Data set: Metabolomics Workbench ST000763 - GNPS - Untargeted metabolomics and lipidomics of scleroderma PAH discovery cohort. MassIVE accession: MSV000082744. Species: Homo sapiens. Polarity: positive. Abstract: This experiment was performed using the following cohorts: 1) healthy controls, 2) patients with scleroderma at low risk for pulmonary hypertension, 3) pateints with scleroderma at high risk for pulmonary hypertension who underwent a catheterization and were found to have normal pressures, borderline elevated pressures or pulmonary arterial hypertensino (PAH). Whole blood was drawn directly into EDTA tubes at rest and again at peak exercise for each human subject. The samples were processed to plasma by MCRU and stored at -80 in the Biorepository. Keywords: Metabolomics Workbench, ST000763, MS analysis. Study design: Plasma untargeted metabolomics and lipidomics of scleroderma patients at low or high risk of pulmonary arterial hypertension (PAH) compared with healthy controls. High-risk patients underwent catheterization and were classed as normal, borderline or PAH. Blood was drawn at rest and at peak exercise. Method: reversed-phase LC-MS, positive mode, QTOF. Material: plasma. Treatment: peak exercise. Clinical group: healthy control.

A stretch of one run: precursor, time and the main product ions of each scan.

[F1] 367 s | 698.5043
[119.086, 20%]
[413.323, 5%]
[547.398, 4%]
[681.471, 100%]
[698.501, 44%]

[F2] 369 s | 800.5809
[184.073, 16%]
[496.340, 1%]
[758.577, 2%]
[782.573, 17%]
[782.602, 2%]
[783.562, 8%]
[783.584, 1%]
[783.609, 1%]
[784.554, 1%]
[784.585, 5%]
[800.581, 100%]

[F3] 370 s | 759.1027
[86.098, 3%]
[125.000, 7%]
[184.073, 100%]
[185.075, 4%]
[756.146, 2%]

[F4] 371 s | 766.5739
[184.073, 22%]
[624.503, 3%]
[625.509, 26%]
[758.566, 100%]
[766.566, 65%]

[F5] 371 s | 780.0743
[146.982, 7%]
[184.073, 52%]
[185.074, 6%]
[575.499, 15%]
[597.484, 63%]
[721.478, 80%]
[758.565, 67%]
[759.570, 100%]
[760.575, 51%]

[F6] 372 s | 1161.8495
[184.074, 13%]
[721.483, 3%]
[758.568, 100%]
[759.570, 28%]
[760.573, 10%]
[780.544, 21%]
[781.555, 22%]
[782.573, 40%]
[783.562, 19%]
[784.570, 10%]
[785.586, 5%]
[804.541, 7%]
[804.573, 3%]
[805.557, 12%]
[806.551, 11%]
[807.560, 3%]
[808.585, 28%]
[1161.843, 21%]

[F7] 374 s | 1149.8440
[184.073, 12%]
[721.483, 2%]
[722.474, 3%]
[732.561, 2%]
[758.567, 100%]
[759.570, 62%]
[760.572, 11%]
[780.551, 18%]
[781.549, 22%]
[782.560, 43%]
[783.566, 18%]
[784.587, 20%]
[809.577, 3%]
[1149.840, 27%]

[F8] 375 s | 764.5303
[579.534, 100%]
[623.502, 73%]
[764.530, 71%]

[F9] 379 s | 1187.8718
[184.073, 10%]
[623.497, 5%]
[747.477, 5%]
[747.516, 2%]
[748.492, 4%]
[781.536, 2%]
[783.558, 4%]
[784.576, 90%]
[785.586, 33%]
[786.589, 2%]
[806.561, 100%]
[807.565, 46%]
[808.578, 20%]
[809.578, 4%]
[1187.858, 45%]

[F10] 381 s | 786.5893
[86.098, 1%]
[125.000, 2%]
[184.073, 22%]
[185.076, 12%]
[186.078, 6%]
[784.077, 2%]
[786.588, 100%]

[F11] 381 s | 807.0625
[146.982, 12%]
[184.074, 66%]
[185.078, 5%]
[441.230, 4%]
[491.254, 4%]
[601.498, 4%]
[601.523, 11%]
[602.515, 11%]
[623.503, 100%]
[624.504, 50%]
[747.491, 98%]
[748.495, 62%]
[784.578, 15%]
[785.558, 4%]
[785.587, 8%]
[786.590, 7%]
[787.583, 10%]
[804.005, 4%]
[804.059, 5%]
[807.060, 29%]

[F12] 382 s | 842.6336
[184.073, 13%]
[784.583, 100%]
[842.632, 25%]

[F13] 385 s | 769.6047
[184.073, 19%]
[185.076, 6%]
[186.077, 4%]
[579.533, 10%]
[580.537, 100%]
[626.521, 2%]
[627.527, 2%]
[628.527, 11%]
[752.551, 8%]

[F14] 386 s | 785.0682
[86.098, 2%]
[125.000, 5%]
[184.073, 100%]
[185.076, 6%]
[782.076, 2%]

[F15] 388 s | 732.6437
[86.099, 2%]
[125.001, 6%]
[184.073, 100%]
[185.076, 38%]
[714.600, 11%]
[730.275, 5%]

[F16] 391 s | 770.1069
[125.000, 4%]
[184.074, 100%]
[185.077, 19%]
[186.078, 3%]

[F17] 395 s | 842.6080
[184.074, 13%]
[504.344, 2%]
[550.336, 1%]
[656.567, 1%]
[657.571, 6%]
[701.551, 1%]
[760.573, 1%]
[782.529, 1%]
[782.568, 2%]
[783.528, 1%]
[784.586, 26%]
[786.589, 1%]
[825.553, 1%]
[842.599, 100%]

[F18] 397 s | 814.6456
[184.073, 94%]
[185.075, 26%]
[186.078, 27%]
[187.081, 6%]
[629.543, 34%]
[758.565, 100%]

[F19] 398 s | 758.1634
[124.999, 2%]
[184.073, 100%]
[185.076, 8%]
[740.616, 3%]
[756.201, 2%]

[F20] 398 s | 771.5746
[125.000, 3%]
[184.073, 100%]
[185.077, 15%]
[599.496, 4%]
[723.490, 6%]
[760.580, 40%]
[761.588, 4%]
[769.145, 3%]

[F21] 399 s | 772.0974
[125.001, 3%]
[184.073, 100%]
[185.076, 14%]
[599.501, 11%]
[600.498, 7%]
[723.493, 10%]
[724.495, 10%]
[760.585, 66%]
[761.584, 71%]
[762.595, 2%]

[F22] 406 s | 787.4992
[86.098, 4%]
[125.001, 9%]
[184.073, 100%]
[185.075, 40%]
[524.371, 3%]
[525.374, 4%]
[604.535, 2%]
[785.090, 14%]

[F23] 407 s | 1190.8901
[184.073, 10%]
[626.512, 2%]
[749.512, 6%]
[774.606, 2%]
[786.593, 100%]
[787.602, 35%]
[788.605, 2%]
[808.579, 83%]
[809.583, 45%]
[810.599, 19%]
[1190.889, 33%]

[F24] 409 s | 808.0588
[146.982, 7%]
[184.073, 64%]
[185.076, 5%]
[465.236, 2%]
[603.532, 17%]
[625.517, 67%]
[749.508, 91%]
[786.596, 90%]
[787.601, 100%]
[788.607, 45%]
[789.612, 2%]
[806.007, 2%]

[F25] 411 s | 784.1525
[184.074, 100%]
[185.074, 8%]
[782.560, 5%]

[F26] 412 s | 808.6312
[146.982, 8%]
[184.073, 23%]
[603.533, 17%]
[625.515, 75%]
[749.507, 100%]
[786.600, 6%]
[787.602, 6%]
[806.002, 4%]

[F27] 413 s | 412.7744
[124.998, 5%]
[319.196, 100%]
[321.220, 5%]
[323.226, 7%]
[412.778, 10%]

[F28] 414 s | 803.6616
[184.073, 28%]
[185.075, 2%]
[388.297, 1%]
[413.264, 2%]
[437.313, 1%]
[720.589, 1%]
[743.573, 1%]
[744.589, 4%]
[745.590, 45%]
[785.664, 1%]
[796.581, 1%]
[803.653, 100%]

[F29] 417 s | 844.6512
[184.073, 15%]
[786.596, 100%]

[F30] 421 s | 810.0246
[124.997, 4%]
[146.979, 6%]
[184.073, 100%]
[626.501, 5%]
[626.534, 4%]
[750.478, 4%]
[750.505, 8%]
[750.536, 5%]
[760.640, 4%]
[784.568, 3%]
[785.573, 6%]
[788.627, 4%]
[800.614, 5%]
[800.653, 3%]
[806.562, 3%]
[808.008, 13%]

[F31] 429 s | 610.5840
[59.064, 11%]
[309.251, 2%]
[312.263, 9%]
[313.262, 6%]
[337.287, 1%]
[338.281, 5%]
[339.277, 3%]
[529.475, 2%]
[534.518, 7%]
[552.527, 2%]
[574.482, 2%]
[575.495, 31%]
[593.481, 1%]
[593.510, 4%]
[610.590, 100%]

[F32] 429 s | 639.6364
[88.113, 31%]
[264.266, 1%]
[284.270, 2%]
[510.169, 4%]
[516.514, 4%]
[534.508, 3%]
[534.533, 11%]
[552.523, 7%]
[621.607, 2%]
[622.316, 14%]
[622.335, 2%]
[639.636, 100%]

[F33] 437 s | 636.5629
[261.221, 3%]
[262.221, 3%]
[263.237, 2%]
[335.256, 8%]
[336.259, 14%]
[337.269, 34%]
[338.277, 43%]
[339.282, 46%]
[340.292, 18%]
[341.294, 13%]
[527.473, 3%]
[600.500, 2%]
[601.507, 100%]
[618.526, 3%]
[618.576, 4%]
[619.518, 83%]

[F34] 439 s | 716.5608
[100.113, 1%]
[265.255, 2%]
[280.308, 2%]
[293.290, 1%]
[307.302, 1%]
[325.270, 1%]
[325.285, 1%]
[327.287, 2%]
[339.290, 34%]
[356.977, 1%]
[364.258, 1%]
[369.019, 1%]
[378.274, 19%]
[404.281, 1%]
[414.286, 1%]
[462.297, 3%]
[506.348, 1%]
[575.530, 15%]
[601.526, 3%]
[609.255, 4%]
[698.557, 2%]
[716.557, 100%]

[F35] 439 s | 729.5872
[184.071, 3%]
[294.314, 2%]
[295.320, 3%]
[307.296, 3%]
[308.302, 5%]
[337.272, 94%]
[338.276, 100%]
[339.285, 5%]
[340.293, 8%]
[390.276, 6%]
[391.280, 5%]
[392.292, 50%]
[393.294, 49%]
[460.279, 6%]
[461.286, 6%]
[506.362, 4%]
[587.536, 4%]
[588.541, 55%]
[711.546, 4%]

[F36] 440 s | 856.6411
[184.072, 18%]
[796.627, 3%]
[798.633, 100%]
[856.639, 76%]

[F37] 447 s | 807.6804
[184.074, 19%]
[185.077, 3%]
[624.498, 3%]
[624.567, 28%]
[666.587, 6%]
[748.493, 3%]
[748.558, 53%]
[749.622, 100%]

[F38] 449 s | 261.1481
[88.115, 8%]
[98.975, 100%]
[99.979, 50%]
[140.004, 39%]
[158.996, 21%]
[159.032, 50%]
[160.002, 30%]
[200.059, 12%]

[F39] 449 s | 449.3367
[59.064, 77%]
[162.946, 6%]
[222.017, 2%]
[262.256, 4%]
[350.352, 2%]
[366.193, 2%]
[366.223, 2%]
[410.306, 13%]
[419.311, 61%]
[419.807, 5%]
[420.314, 3%]
[449.337, 100%]

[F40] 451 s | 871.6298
[184.072, 11%]
[185.080, 1%]
[542.321, 2%]
[784.560, 2%]
[784.580, 5%]
[788.609, 2%]
[799.670, 1%]
[811.518, 1%]
[811.557, 3%]
[811.623, 1%]
[811.679, 1%]
[812.559, 10%]
[812.644, 1%]
[813.624, 51%]
[813.683, 23%]
[871.635, 100%]

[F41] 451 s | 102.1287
[58.069, 5%]
[60.048, 51%]
[60.084, 30%]
[72.084, 1%]
[74.099, 3%]
[102.129, 100%]

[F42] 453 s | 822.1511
[184.074, 4%]
[598.596, 3%]
[638.580, 74%]
[639.587, 28%]
[762.573, 100%]
[763.573, 73%]
[820.038, 3%]
[822.150, 13%]

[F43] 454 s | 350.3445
[69.075, 3%]
[84.089, 1%]
[86.094, 1%]
[86.102, 4%]
[88.114, 1%]
[112.079, 3%]
[140.114, 1%]
[154.117, 2%]
[168.135, 2%]
[181.114, 2%]
[182.150, 1%]
[196.153, 1%]
[208.152, 5%]
[225.090, 2%]
[266.165, 2%]
[267.100, 3%]
[267.143, 6%]
[267.176, 3%]
[280.257, 2%]
[290.145, 1%]
[292.171, 2%]
[296.921, 1%]
[308.210, 3%]
[333.257, 2%]
[333.282, 5%]
[350.341, 100%]

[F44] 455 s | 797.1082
[86.101, 5%]
[124.998, 8%]
[184.075, 45%]
[264.278, 8%]
[591.568, 12%]
[613.542, 8%]
[617.606, 4%]
[737.540, 100%]
[737.580, 9%]
[738.538, 21%]
[738.567, 37%]
[778.659, 24%]
[780.527, 43%]
[784.582, 31%]
[797.107, 14%]

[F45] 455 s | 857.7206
[184.073, 17%]
[799.659, 100%]

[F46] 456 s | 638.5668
[265.242, 2%]
[266.252, 3%]
[337.276, 14%]
[338.277, 28%]
[339.283, 34%]
[340.293, 28%]
[341.296, 21%]
[529.490, 2%]
[602.510, 3%]
[603.521, 100%]
[620.599, 2%]
[621.318, 5%]
[621.534, 26%]
[638.562, 74%]

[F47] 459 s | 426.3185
[86.092, 1%]
[118.919, 1%]
[162.947, 17%]
[222.025, 4%]
[264.270, 13%]
[285.190, 1%]
[285.683, 3%]
[294.198, 4%]
[404.316, 2%]
[417.291, 2%]
[417.314, 13%]
[426.318, 100%]

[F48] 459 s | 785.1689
[125.001, 6%]
[184.073, 100%]
[644.574, 14%]
[782.558, 20%]

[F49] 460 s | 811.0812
[146.982, 2%]
[184.074, 10%]
[626.585, 16%]
[627.587, 66%]
[628.595, 7%]
[750.573, 21%]
[751.579, 100%]
[752.571, 10%]
[776.598, 3%]
[787.680, 2%]
[808.083, 2%]

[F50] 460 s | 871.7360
[184.073, 17%]
[813.684, 100%]
[871.734, 16%]

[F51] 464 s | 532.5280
[55.020, 3%]
[89.007, 2%]
[89.062, 3%]
[115.021, 4%]
[133.086, 2%]
[143.016, 32%]
[151.097, 19%]
[161.028, 3%]
[329.215, 39%]
[513.773, 2%]
[515.353, 4%]
[515.414, 100%]
[532.530, 48%]
